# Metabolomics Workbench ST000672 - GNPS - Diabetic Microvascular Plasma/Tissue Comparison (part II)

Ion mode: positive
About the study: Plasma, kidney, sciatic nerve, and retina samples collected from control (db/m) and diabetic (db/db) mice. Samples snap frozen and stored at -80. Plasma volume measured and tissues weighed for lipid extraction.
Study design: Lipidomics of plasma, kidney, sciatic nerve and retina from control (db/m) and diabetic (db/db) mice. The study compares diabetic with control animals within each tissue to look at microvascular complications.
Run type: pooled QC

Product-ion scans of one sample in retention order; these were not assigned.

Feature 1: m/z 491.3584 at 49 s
<pre>
491.3568 ... 100
450.8800 ... 3
430.8871 ... 12
392.2537 ... 58
374.2395 ... 16
320.9210 ... 2
308.1958 ... 22
290.1870 ... 2
224.1419 ... 2
210.9452 ... 2
207.1132 ... 3
143.1530 ... 2
100.1136 ... 4
98.9862 ... 1
59.0626 ... 2
</pre>

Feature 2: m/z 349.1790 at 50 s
<pre>
349.1782 ... 100
332.2049 ... 10
331.9477 ... 4
321.1795 ... 8
296.9214 ... 2
291.1424 ... 13
291.1355 ... 2
290.1554 ... 2
289.2390 ... 8
286.8854 ... 6
277.1191 ... 46
276.1996 ... 15
249.1269 ... 11
231.0988 ... 2
227.1220 ... 7
218.1009 ... 8
203.1169 ... 2
185.0794 ... 11
176.9909 ... 1
167.0849 ... 3
165.0868 ... 4
157.1017 ... 6
119.0895 ... 7
119.0825 ... 4
105.0342 ... 9
</pre>

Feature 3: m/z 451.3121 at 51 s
<pre>
451.3126 ... 100
443.3085 ... 3
442.8151 ... 5
442.7964 ... 24
434.2401 ... 9
434.2035 ... 12
433.8886 ... 42
432.8804 ... 4
392.2584 ... 18
386.7416 ... 10
374.2358 ... 6
323.9248 ... 5
322.9261 ... 4
321.9241 ... 12
320.9151 ... 4
308.1984 ... 5
277.2173 ... 3
265.1604 ... 5
233.1898 ... 5
210.9488 ... 6
177.1078 ... 4
165.0869 ... 3
147.0802 ... 4
121.0628 ... 5
102.1276 ... 4
98.9836 ... 8
89.0619 ... 6
57.0737 ... 5
</pre>

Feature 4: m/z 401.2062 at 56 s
<pre>
401.2042 ... 100
384.2864 ... 6
341.1904 ... 6
341.0900 ... 22
300.1590 ... 16
296.9739 ... 2
296.9606 ... 5
272.1592 ... 5
95.0881 ... 4
88.1132 ... 18
88.1080 ... 2
59.0629 ... 52
</pre>

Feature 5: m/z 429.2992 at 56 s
<pre>
429.3007 ... 100
420.8223 ... 4
420.7854 ... 33
369.2086 ... 3
364.7322 ... 6
356.2046 ... 3
349.2701 ... 3
341.2100 ... 3
325.0208 ... 2
309.1903 ... 3
309.1754 ... 5
277.2144 ... 12
268.2679 ... 5
233.1931 ... 2
221.1320 ... 1
208.9549 ... 3
177.1084 ... 4
165.0903 ... 3
155.1064 ... 2
149.0961 ... 1
147.0779 ... 2
133.0859 ... 9
121.0658 ... 9
98.9799 ... 1
88.1145 ... 3
59.0669 ... 2
59.0603 ... 3
57.0710 ... 5
</pre>

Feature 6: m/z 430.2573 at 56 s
<pre>
430.2605 ... 100
421.7907 ... 5
370.2454 ... 9
365.2279 ... 5
315.1804 ... 4
165.0917 ... 4
133.0820 ... 5
121.0670 ... 3
102.1263 ... 13
88.1132 ... 89
88.0739 ... 2
</pre>

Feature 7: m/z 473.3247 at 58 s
<pre>
473.3273 ... 100
464.8118 ... 35
413.2168 ... 7
408.7555 ... 8
408.7360 ... 3
400.2451 ... 1
277.2251 ... 1
233.1892 ... 1
199.1352 ... 2
177.1111 ... 2
165.0866 ... 2
147.0797 ... 3
133.0900 ... 5
133.0812 ... 4
121.0683 ... 6
119.0800 ... 1
89.0675 ... 1
89.0579 ... 3
57.0727 ... 4
</pre>

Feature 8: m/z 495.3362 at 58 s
<pre>
495.3373 ... 100
486.8298 ... 27
437.3677 ... 27
435.2174 ... 1
435.1979 ... 5
430.7567 ... 7
422.2601 ... 2
419.3541 ... 4
410.0403 ... 1
403.3061 ... 3
375.1403 ... 3
331.1591 ... 25
321.2409 ... 2
277.2234 ... 6
273.2568 ... 3
233.1874 ... 2
221.1395 ... 2
184.0866 ... 3
184.0739 ... 7
177.1158 ... 3
165.0954 ... 3
133.0855 ... 9
121.0649 ... 3
89.0640 ... 4
59.0622 ... 11
57.0709 ... 3
</pre>

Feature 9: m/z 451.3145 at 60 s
<pre>
451.3119 ... 100
443.3041 ... 4
442.8018 ... 37
434.2161 ... 4
434.2082 ... 2
433.2059 ... 4
409.1993 ... 3
391.1683 ... 2
386.7393 ... 18
309.1815 ... 4
277.2240 ... 3
277.2104 ... 2
243.1537 ... 2
233.1879 ... 1
221.1379 ... 3
217.1057 ... 1
209.1157 ... 5
177.1100 ... 4
165.0898 ... 2
147.0793 ... 4
135.0805 ... 1
133.1008 ... 1
133.0888 ... 7
121.0639 ... 6
89.0580 ... 1
88.1167 ... 1
59.0607 ... 1
57.0717 ... 6
</pre>

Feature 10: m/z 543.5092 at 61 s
<pre>
543.5029 ... 45
526.8812 ... 9
272.2567 ... 100
254.2487 ... 2
184.0723 ... 6
100.0768 ... 2
</pre>

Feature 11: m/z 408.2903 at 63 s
<pre>
408.2920 ... 100
391.2836 ... 18
391.2152 ... 4
390.2364 ... 6
349.1674 ... 4
317.1556 ... 3
306.1750 ... 5
261.1449 ... 2
167.0317 ... 6
149.0227 ... 31
119.0831 ... 2
88.1131 ... 55
59.0643 ... 2
57.0751 ... 4
</pre>

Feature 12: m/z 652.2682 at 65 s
<pre>
553.1553 ... 100
511.3619 ... 8
272.2659 ... 7
268.0831 ... 19
184.0720 ... 11
100.1128 ... 10
</pre>

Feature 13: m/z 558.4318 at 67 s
<pre>
558.4323 ... 100
499.2205 ... 9
499.1933 ... 1
498.2401 ... 1
272.2624 ... 1
265.1528 ... 1
88.1141 ... 16
</pre>

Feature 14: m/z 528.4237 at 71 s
<pre>
528.4185 ... 25
510.2838 ... 6
387.2798 ... 100
386.2750 ... 17
385.2704 ... 18
356.2817 ... 2
102.1275 ... 6
</pre>

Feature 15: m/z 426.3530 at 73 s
<pre>
426.3548 ... 100
409.3301 ... 4
391.3102 ... 1
382.2377 ... 9
363.2948 ... 2
242.1494 ... 2
233.1538 ... 2
156.1187 ... 3
119.0884 ... 1
102.1279 ... 2
100.1134 ... 10
88.1125 ... 45
85.0302 ... 2
83.0905 ... 1
59.0650 ... 2
</pre>

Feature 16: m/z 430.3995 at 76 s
<pre>
430.3989 ... 100
413.3096 ... 1
413.2891 ... 2
413.2447 ... 1
412.3169 ... 2
395.2921 ... 2
370.2267 ... 1
370.1208 ... 2
370.1127 ... 1
361.2896 ... 1
359.2936 ... 1
353.2794 ... 2
341.1850 ... 2
333.3036 ... 1
328.0775 ... 4
327.0759 ... 1
295.2256 ... 2
233.1547 ... 8
227.0778 ... 1
184.0748 ... 4
155.1082 ... 2
123.0798 ... 1
102.1307 ... 7
100.1136 ... 7
88.1143 ... 8
60.0882 ... 1
60.0570 ... 1
59.0633 ... 21
</pre>

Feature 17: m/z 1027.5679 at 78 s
<pre>
1027.5720 ... 100
1024.3180 ... 1
969.4973 ... 1
526.3456 ... 1
526.2891 ... 41
525.2822 ... 2
524.2684 ... 2
508.2757 ... 2
502.2927 ... 20
484.2808 ... 1
395.3212 ... 2
395.3044 ... 1
394.3334 ... 2
385.2744 ... 13
361.2738 ... 13
</pre>

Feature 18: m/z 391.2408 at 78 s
<pre>
391.2361 ... 21
356.9267 ... 2
338.3240 ... 2
338.3071 ... 2
296.9085 ... 3
279.1593 ... 9
167.0341 ... 15
149.0234 ... 100
121.0295 ... 2
113.1333 ... 4
71.0873 ... 3
59.0638 ... 7
</pre>

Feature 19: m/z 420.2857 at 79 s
<pre>
420.2878 ... 100
403.2407 ... 3
402.2988 ... 2
402.1686 ... 8
385.3568 ... 2
357.0737 ... 3
355.0869 ... 3
347.1673 ... 4
343.0534 ... 2
325.0405 ... 24
312.9949 ... 10
296.9996 ... 6
294.9843 ... 3
284.9730 ... 3
281.0127 ... 3
255.9921 ... 2
255.9761 ... 4
228.9053 ... 2
195.1389 ... 8
187.0301 ... 1
172.1199 ... 7
151.1550 ... 2
129.0135 ... 2
127.0638 ... 2
100.1153 ... 2
95.0896 ... 4
88.1132 ... 56
</pre>

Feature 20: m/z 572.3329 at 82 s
<pre>
572.3317 ... 100
529.2184 ... 1
184.0715 ... 46
124.9998 ... 1
</pre>

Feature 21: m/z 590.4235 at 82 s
<pre>
590.4199 ... 100
588.5471 ... 2
573.3968 ... 24
531.2484 ... 21
529.3843 ... 1
449.3219 ... 1
447.2708 ... 2
447.2522 ... 3
407.2616 ... 1
407.2460 ... 1
385.2740 ... 2
359.2033 ... 1
335.2588 ... 3
291.2306 ... 5
273.2147 ... 1
265.1631 ... 1
255.1568 ... 1
253.1416 ... 1
247.2067 ... 4
209.1161 ... 1
177.1120 ... 2
165.0895 ... 1
147.0811 ... 1
146.9831 ... 1
137.0608 ... 1
133.0852 ... 2
131.0681 ... 1
89.0618 ... 2
</pre>

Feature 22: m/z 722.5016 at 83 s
<pre>
722.5018 ... 100
720.7238 ... 1
705.5170 ... 1
705.4694 ... 14
705.4108 ... 1
704.3777 ... 6
662.3277 ... 3
651.4898 ... 1
646.5565 ... 1
645.3962 ... 1
627.4102 ... 1
625.5051 ... 1
539.3629 ... 1
539.3268 ... 2
520.2546 ... 1
478.3080 ... 1
448.3189 ... 1
425.2188 ... 1
351.2028 ... 1
335.2527 ... 2
299.1833 ... 2
291.2298 ... 4
265.1588 ... 1
247.1965 ... 1
209.1204 ... 1
184.0732 ... 6
133.0813 ... 1
131.0746 ... 1
</pre>

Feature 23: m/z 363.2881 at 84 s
<pre>
363.2861 ... 100
346.1811 ... 3
345.2766 ... 1
345.2320 ... 3
321.2081 ... 1
303.2275 ... 1
303.1893 ... 1
303.0579 ... 1
303.0447 ... 2
280.2000 ... 1
280.1559 ... 1
279.1078 ... 2
268.1395 ... 5
267.1517 ... 2
262.0894 ... 2
261.0995 ... 1
251.0472 ... 3
244.1072 ... 1
243.0106 ... 1
242.9880 ... 4
242.9502 ... 3
241.0202 ... 2
200.9719 ... 1
198.9793 ... 3
182.9779 ... 1
120.0926 ... 1
119.0868 ... 1
59.0642 ... 2
</pre>

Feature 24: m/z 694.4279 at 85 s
<pre>
692.1705 ... 7
676.4302 ... 11
676.4036 ... 36
658.4479 ... 17
658.4075 ... 100
636.3715 ... 13
635.3436 ... 3
634.3798 ... 6
634.2534 ... 21
634.1665 ... 11
632.2327 ... 5
607.3823 ... 6
579.5420 ... 39
579.4980 ... 12
553.3762 ... 13
547.1428 ... 3
475.1630 ... 6
392.2911 ... 4
341.2939 ... 12
280.2684 ... 6
184.0729 ... 95
</pre>

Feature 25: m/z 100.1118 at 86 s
<pre>
100.1142 ... 94
83.0873 ... 83
55.0582 ... 100
53.0412 ... 4
</pre>

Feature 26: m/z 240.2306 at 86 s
<pre>
240.2299 ... 100
223.1171 ... 11
198.1309 ... 6
198.1176 ... 2
198.0878 ... 2
195.1285 ... 2
195.1165 ... 12
177.1265 ... 4
177.0607 ... 1
163.0732 ... 4
157.0955 ... 6
149.0193 ... 4
142.0869 ... 3
139.0781 ... 3
127.0882 ... 42
125.1112 ... 6
103.0749 ... 2
102.0929 ... 5
97.0366 ... 1
89.0642 ... 6
88.1131 ... 1
85.0411 ... 39
84.0875 ... 1
84.0784 ... 1
73.0282 ... 1
57.0762 ... 4
</pre>

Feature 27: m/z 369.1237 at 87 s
<pre>
369.1217 ... 100
351.2304 ... 11
334.2945 ... 26
327.0768 ... 66
324.2920 ... 8
233.0378 ... 18
215.0376 ... 9
152.0612 ... 17
88.1104 ... 4
</pre>

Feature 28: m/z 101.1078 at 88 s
<pre>
101.1088 ... 100
84.0910 ... 18
83.0924 ... 3
60.0461 ... 2
59.0630 ... 48
56.0658 ... 16
55.0590 ... 9
</pre>

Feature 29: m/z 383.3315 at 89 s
<pre>
383.3299 ... 100
366.2759 ... 5
325.2726 ... 3
323.1831 ... 4
322.9976 ... 2
322.9874 ... 4
319.0937 ... 2
296.2239 ... 1
295.1512 ... 1
282.1292 ... 3
263.1385 ... 1
253.1936 ... 1
123.1204 ... 1
123.0406 ... 1
100.1102 ... 1
88.1118 ... 1
81.0721 ... 2
60.0642 ... 1
59.0627 ... 2
</pre>

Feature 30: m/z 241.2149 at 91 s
<pre>
223.2063 ... 7
205.1978 ... 4
205.1923 ... 7
200.0589 ... 9
199.1327 ... 14
199.1108 ... 7
185.1005 ... 7
181.0254 ... 9
180.9950 ... 12
180.9756 ... 39
163.0719 ... 3
159.0406 ... 3
159.0332 ... 17
159.0071 ... 5
158.9914 ... 7
157.1120 ... 5
156.0990 ... 6
140.0014 ... 76
130.0857 ... 4
128.0949 ... 10
107.0828 ... 4
98.9759 ... 100
98.0204 ... 4
84.0794 ... 4
83.0875 ... 11
81.0675 ... 5
57.0770 ... 5
54.9923 ... 9
</pre>
